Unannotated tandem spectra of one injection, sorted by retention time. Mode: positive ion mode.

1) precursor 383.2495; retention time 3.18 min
mass|INTENSITY
309.2115|24
323.2260|999
324.2282|31
341.2355|450
359.2453|40
383.2536|249

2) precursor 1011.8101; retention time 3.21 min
mass|INTENSITY
309.2098|41
383.2474|21
401.2580|20
635.4927|30
653.5049|29
667.5194|990
685.5269|50
727.5372|148
951.7886|37
1011.8121|999

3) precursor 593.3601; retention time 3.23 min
mass|INTENSITY
251.0452|51
307.1078|154
363.1706|403
419.2366|240
455.1091|15
455.1362|60
475.2966|201
520.2994|24
575.4331|25
576.3558|76
576.4323|8
591.4312|9
593.3574|999

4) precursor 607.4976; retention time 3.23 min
mass|INTENSITY
219.1723|75
323.2260|853
341.2364|392
359.2555|47
391.1789|99
392.1801|25
434.7444|23
434.7596|25
435.2521|79
478.3183|96
478.3470|51
479.3343|27
480.3153|27
607.4951|999

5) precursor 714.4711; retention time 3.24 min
mass|INTENSITY
184.0724|173
367.2812|81
368.2840|87
369.2887|103
370.2924|47
427.3214|131
580.5361|24
599.2547|42
654.5408|32
655.3115|87
679.5616|158
697.3558|111
697.5637|26
714.4631|999

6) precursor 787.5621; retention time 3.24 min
mass|INTENSITY
184.0739|35
309.2084|174
327.2212|86
383.2455|104
401.2592|78
443.2654|986
461.2793|54
635.4883|52
653.4996|102
667.5155|294
727.5364|471
787.5546|999

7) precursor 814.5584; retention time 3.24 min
mass|INTENSITY
184.0728|262
646.4052|32
778.5332|464
796.5443|999
814.5526|881

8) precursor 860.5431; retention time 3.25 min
mass|INTENSITY
184.0721|53
677.4748|63
801.4643|121
806.5259|5
824.4825|8
824.5700|12
824.5931|6
828.5375|17
842.5040|13
842.5287|8
842.5823|102
860.5407|999

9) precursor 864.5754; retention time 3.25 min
mass|INTENSITY
184.0712|140
680.4996|14
681.4899|11
681.5088|13
738.4665|38
805.4818|10
805.4946|21
828.5504|270
846.5574|426
861.8057|10
864.5661|999

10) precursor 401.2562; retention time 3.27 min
mass|INTENSITY
93.0704|60
109.1037|65
149.0197|102
149.1352|102
163.1088|53
289.0642|862
323.2279|999
340.1526|153
341.2285|231
365.3155|278
383.2407|314
383.3267|719
384.3134|163
401.2593|515

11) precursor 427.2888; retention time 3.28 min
mass|INTENSITY
109.0985|79
149.1386|92
175.0484|510
307.2520|999
325.2645|425
367.2718|235
369.3200|145
371.1988|291
371.2238|73
392.3594|149
403.2883|114
409.3253|191
409.3408|229
409.3592|305

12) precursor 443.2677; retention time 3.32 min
mass|INTENSITY
309.2094|383
323.2236|999
327.2181|185
341.2369|445
357.0077|22
359.2448|26
383.2434|338
401.2567|99
401.2813|23
443.2680|533

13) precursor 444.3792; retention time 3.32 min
mass|INTENSITY
59.0627|559
184.0730|26
309.2104|28
310.2125|113
323.2223|37
323.2339|71
324.2325|212
325.2231|21
328.2198|83
341.2417|66
342.2385|93
384.2514|170
402.2638|35
444.3777|999

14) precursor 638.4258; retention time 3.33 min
mass|INTENSITY
59.0618|118
184.0745|18
241.0652|14
354.1906|13
525.2019|15
526.2180|15
582.2344|16
582.2666|94
585.4443|16
620.4619|44
621.3019|60
621.3266|28
621.3946|17
638.4265|999

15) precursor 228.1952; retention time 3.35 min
mass|INTENSITY
55.0564|171
67.0566|183
81.0712|213
83.0864|133
95.0866|347
109.1021|256
119.0880|71
133.1008|78
137.0996|75
151.1490|126
175.1496|490
193.1595|413
211.1705|325
228.1980|999

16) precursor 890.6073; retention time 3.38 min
mass|INTENSITY
184.0729|765
662.4357|391
740.4847|214
746.4494|64
746.4791|80
822.5627|65
832.5658|65
836.5378|159
837.5882|52
840.5761|153
854.5565|485
858.5795|453
872.5641|999
873.5699|53

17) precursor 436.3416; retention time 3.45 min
mass|INTENSITY
88.1131|160
113.0611|61
113.1353|91
149.0229|793
171.1169|37
184.0716|387
228.0030|86
240.0988|132
256.9717|91
279.1546|95
391.2817|761
418.3609|233
419.3205|525
436.3460|999

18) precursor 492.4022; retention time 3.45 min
mass|INTENSITY
83.0880|33
88.1210|77
100.1122|37
102.1272|999
251.0454|229
307.1099|284
363.1708|665
370.3611|53
419.2332|313
419.2467|150
457.3226|235
475.2998|776
475.3370|40
492.4029|862

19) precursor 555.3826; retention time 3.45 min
mass|INTENSITY
135.1189|36
187.0382|80
235.2367|29
282.0576|50
287.2683|51
356.0700|136
369.3507|999
371.0941|33
372.0919|32
372.1067|33
495.3298|29
495.3784|38
520.1364|29
538.4568|40

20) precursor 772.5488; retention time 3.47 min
mass|INTENSITY
184.0731|259
425.3189|20
754.4916|67
754.5342|999

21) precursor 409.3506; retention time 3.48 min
mass|INTENSITY
71.0874|53
114.1347|28
143.0879|25
149.0230|895
150.0260|432
167.0333|136
168.0378|77
261.1480|34
262.1575|41
279.1562|51
280.1620|120
349.2445|27
392.2863|710
409.3489|999

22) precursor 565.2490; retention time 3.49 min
mass|INTENSITY
59.0628|24
159.0846|15
223.0521|95
241.0595|49
241.2042|18
271.2028|19
279.1097|78
321.0330|21
335.1821|75
354.9053|22
453.1200|112
509.1891|208
548.4419|18
565.2482|999

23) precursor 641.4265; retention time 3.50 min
mass|INTENSITY
203.1397|26
219.1746|930
250.1832|29
341.2376|34
383.3290|48
448.3769|39
448.3918|90
623.4712|30
641.4354|999

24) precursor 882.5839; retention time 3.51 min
mass|INTENSITY
184.0729|84
658.4316|11
660.3986|6
699.5100|31
728.4879|7
736.4868|18
806.5377|10
823.4806|6
823.5181|26
828.5654|10
846.5693|104
864.5173|10
864.5748|205
882.5844|999

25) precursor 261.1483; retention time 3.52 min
mass|INTENSITY
98.9756|999
99.9801|302
116.9887|66
140.0039|197
140.9965|73
141.0506|73
158.0148|58
158.9959|125
159.0423|331
159.9994|188
160.0357|145
177.0041|61
201.0691|109
226.1758|46

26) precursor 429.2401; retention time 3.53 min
mass|INTENSITY
59.0624|32
86.0974|6
88.1200|11
165.0893|23
171.1212|16
179.1011|16
184.0722|73
351.2428|11
369.1949|46
369.2153|11
383.3236|52
397.3398|24
429.2412|999

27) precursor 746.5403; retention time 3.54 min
mass|INTENSITY
124.9976|12
149.0153|10
177.0907|61
184.0736|139
413.2688|33
547.3141|17
655.3184|21
728.4653|16
728.5190|483
729.3254|35
729.4771|22
746.5373|999

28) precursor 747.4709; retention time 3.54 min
mass|INTENSITY
177.0905|195
184.0724|302
276.0983|162
413.2726|107
438.1938|127
506.1903|440
562.2537|483
600.3130|109
618.3152|990
674.3675|107
674.3940|241
729.5255|999
730.4280|164
747.4734|739

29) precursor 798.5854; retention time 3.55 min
mass|INTENSITY
113.1342|32
149.0233|189
167.0331|71
184.0745|104
261.1479|39
279.1572|96
391.2840|999
408.3146|43
762.5452|28
780.5488|497

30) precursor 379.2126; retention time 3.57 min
mass|INTENSITY
98.9740|76
113.1396|90
149.0224|525
172.9417|211
214.9532|999
232.9617|293
256.9637|245
257.9652|55
258.9540|82
258.9768|164
260.9615|110
275.0110|85
276.9829|226
318.9674|91

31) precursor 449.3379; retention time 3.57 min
mass|INTENSITY
59.0625|853
326.9223|27
344.9387|21
449.3368|999

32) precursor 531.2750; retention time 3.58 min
mass|INTENSITY
91.0505|14
107.0881|15
119.0855|494
133.0647|138
135.0857|25
157.1059|16
235.1537|16
237.1647|23
243.1078|16
263.1259|36
397.1972|112
397.2145|17
411.1788|45
531.2720|999

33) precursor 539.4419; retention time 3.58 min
mass|INTENSITY
59.0663|403
184.0722|115
216.9609|94
392.9866|42
419.2376|44
479.3212|140
479.3369|140
521.4266|49
522.3149|97
539.4420|999

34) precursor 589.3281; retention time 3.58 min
mass|INTENSITY
59.0631|183
382.8602|14
383.3262|29
572.2938|24
589.3253|999

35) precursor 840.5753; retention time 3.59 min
mass|INTENSITY
184.0729|226
672.4232|85
804.5461|655
822.5590|999
840.5710|991

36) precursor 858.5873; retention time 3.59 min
mass|INTENSITY
184.0721|112
648.4128|5
662.4406|12
690.4305|8
740.4827|28
804.5449|12
804.5668|8
822.5662|87
840.5729|263
858.5817|999

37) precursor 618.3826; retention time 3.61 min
mass|INTENSITY
88.1129|244
149.0265|93
228.1646|76
228.1987|38
228.2638|57
285.1292|64
367.3329|24
369.3495|206
383.3278|359
413.3721|26
419.1656|26
531.2507|87
618.3781|999

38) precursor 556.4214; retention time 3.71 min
mass|INTENSITY
133.0664|46
133.0845|28
177.0907|376
223.0565|26
357.0587|35
371.2182|173
373.1013|58
383.3376|40
405.2051|29
496.2332|42
521.3863|88
539.2841|60
539.3923|52
556.4257|999

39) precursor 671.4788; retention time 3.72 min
mass|INTENSITY
541.1546|32
542.1580|97
597.2164|30
598.2242|246
654.2832|999
671.4827|674

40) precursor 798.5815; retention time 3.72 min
mass|INTENSITY
113.1326|22
149.0226|174
167.0329|62
184.0728|97
261.1471|35
279.1576|86
391.2837|999
408.3101|33
762.5372|82
780.5486|369

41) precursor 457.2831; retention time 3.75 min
mass|INTENSITY
59.0635|59
155.0330|66
173.0401|190
285.1690|107
323.2248|446
337.2405|431
341.2406|238
345.1660|60
397.2884|509
401.2219|447
415.3019|221
422.3751|55
427.2485|234
457.2835|999

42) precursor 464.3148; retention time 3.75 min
mass|INTENSITY
74.0972|53
181.0253|108
423.3228|518
429.3672|23
431.0952|23
435.3488|52
441.3316|104
446.3815|38
447.2846|999
447.3370|51
464.3115|346

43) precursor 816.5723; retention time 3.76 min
mass|INTENSITY
184.0730|132
185.0768|10
646.4351|8
665.2663|8
716.4847|13
780.5419|37
798.5552|263
816.5701|999

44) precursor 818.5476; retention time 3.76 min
mass|INTENSITY
184.0729|243
219.1718|41
401.3398|999
577.2785|74
632.3300|46
633.3367|58
689.4075|53
759.4796|60
762.4802|115
773.5157|46
782.5687|155
800.5092|47
800.5710|579
801.6744|198

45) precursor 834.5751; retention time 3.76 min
mass|INTENSITY
219.1753|27
336.1919|33
470.2299|29
554.3599|33
576.2661|92
632.3325|95
660.4006|55
688.3926|68
705.4182|28
716.4617|34
761.4827|140
772.5234|39
817.5458|999
834.5740|366

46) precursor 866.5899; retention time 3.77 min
mass|INTENSITY
184.0728|125
807.5267|26
830.5684|305
848.5752|506
849.5574|27
866.5818|999

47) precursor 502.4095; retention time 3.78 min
mass|INTENSITY
109.1057|44
143.0910|40
185.1303|34
229.1423|498
313.2735|563
327.2875|60
335.2169|61
359.2000|63
467.3304|108
467.3652|999
485.3408|147
485.3738|147
485.3938|55
502.4133|494

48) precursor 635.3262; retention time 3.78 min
mass|INTENSITY
163.1098|32
219.1731|83
228.2006|27
283.1175|26
369.3511|40
370.3510|75
384.3302|29
434.7543|49
467.1441|82
478.3367|34
523.1993|151
579.2608|257
618.4344|26
635.3229|999

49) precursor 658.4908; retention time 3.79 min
mass|INTENSITY
133.0626|15
133.0831|7
177.0901|219
367.3365|8
369.3507|55
437.3193|7
459.2560|47
560.4180|6
598.3057|10
605.4792|28
623.4193|8
641.4011|7
641.4501|7
658.4865|999

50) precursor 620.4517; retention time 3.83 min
mass|INTENSITY
230.2484|79
257.2346|21
369.3514|999
370.3472|36
383.3336|22
500.3134|63
517.3260|45
518.3248|86
540.4451|41
560.3310|45
585.3167|27
603.4310|104
620.4524|242

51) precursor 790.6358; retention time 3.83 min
mass|INTENSITY
184.0732|882
185.0766|77
400.3574|999
650.4437|171
690.4695|378
754.5433|43
772.5500|303

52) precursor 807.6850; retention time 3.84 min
mass|INTENSITY
184.0744|57
391.2966|12
399.2514|25
400.2578|14
407.3496|142
417.3645|21
425.3602|234
647.3260|11
747.4028|15
772.5458|28
789.5058|21
789.5486|41
789.5909|15
807.6832|999

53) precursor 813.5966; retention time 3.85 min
mass|INTENSITY
184.0729|428
185.0750|91
413.2658|999
630.4740|100
661.4308|53
753.4359|66
754.4719|204
778.4279|70
795.5363|929

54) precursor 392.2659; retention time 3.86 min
mass|INTENSITY
57.0728|22
71.0876|28
113.1327|28
149.0233|999
150.0267|512
167.0337|145
168.0363|63
262.1515|25
279.1594|33
280.1624|80

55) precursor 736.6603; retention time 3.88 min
mass|INTENSITY
149.0227|41
369.3557|45
370.3461|40
383.3229|27
391.2833|197
400.3562|57
401.1974|231
401.3416|999
413.2576|38
683.5272|33
701.4571|48
718.4993|28
719.4670|37
736.6495|49

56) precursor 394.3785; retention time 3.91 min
mass|INTENSITY
57.0704|31
59.0616|999
89.0597|45
133.0843|93
149.0251|369
150.0259|437
151.0297|642
152.0345|81
167.0365|52
169.0358|138
195.1243|428
359.2996|51
377.3243|157
377.3326|197

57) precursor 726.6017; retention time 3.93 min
mass|INTENSITY
113.1344|53
149.0227|351
167.0346|113
217.1652|44
261.1491|40
279.1607|140
335.1968|46
336.1367|73
369.3461|62
391.2847|999
398.2848|50
708.4522|40
708.5424|40
726.5961|172

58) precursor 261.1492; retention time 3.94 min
mass|INTENSITY
98.9753|999
99.9789|326
140.0043|240
141.0081|160
158.9962|450
159.0317|157
159.9731|210
159.9977|328
160.0338|157
177.0074|110
178.0118|160
200.9600|118
201.0317|162
210.0743|120

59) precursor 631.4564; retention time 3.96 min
mass|INTENSITY
224.0607|71
356.0670|99
357.0705|221
358.0664|237
369.3491|413
370.3501|132
372.1039|180
373.0971|200
374.0937|121
374.1150|76
383.3330|75
448.1223|147
596.1619|133
631.4631|999

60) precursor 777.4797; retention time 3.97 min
mass|INTENSITY
163.1135|75
179.1062|82
184.0731|155
219.1740|397
369.3524|63
468.2133|66
524.2726|250
592.2630|98
648.3175|286
704.4058|103
742.4271|74
742.4598|71
759.5610|469
777.4862|999

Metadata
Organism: Rattus norvegicus
Run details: genotype: high capacity runner; method: reversed phase LC-QTOF; material: plasma; feeding state: Fast; treatment: ad libitum feeding; time: 52 weeks of diet
Project: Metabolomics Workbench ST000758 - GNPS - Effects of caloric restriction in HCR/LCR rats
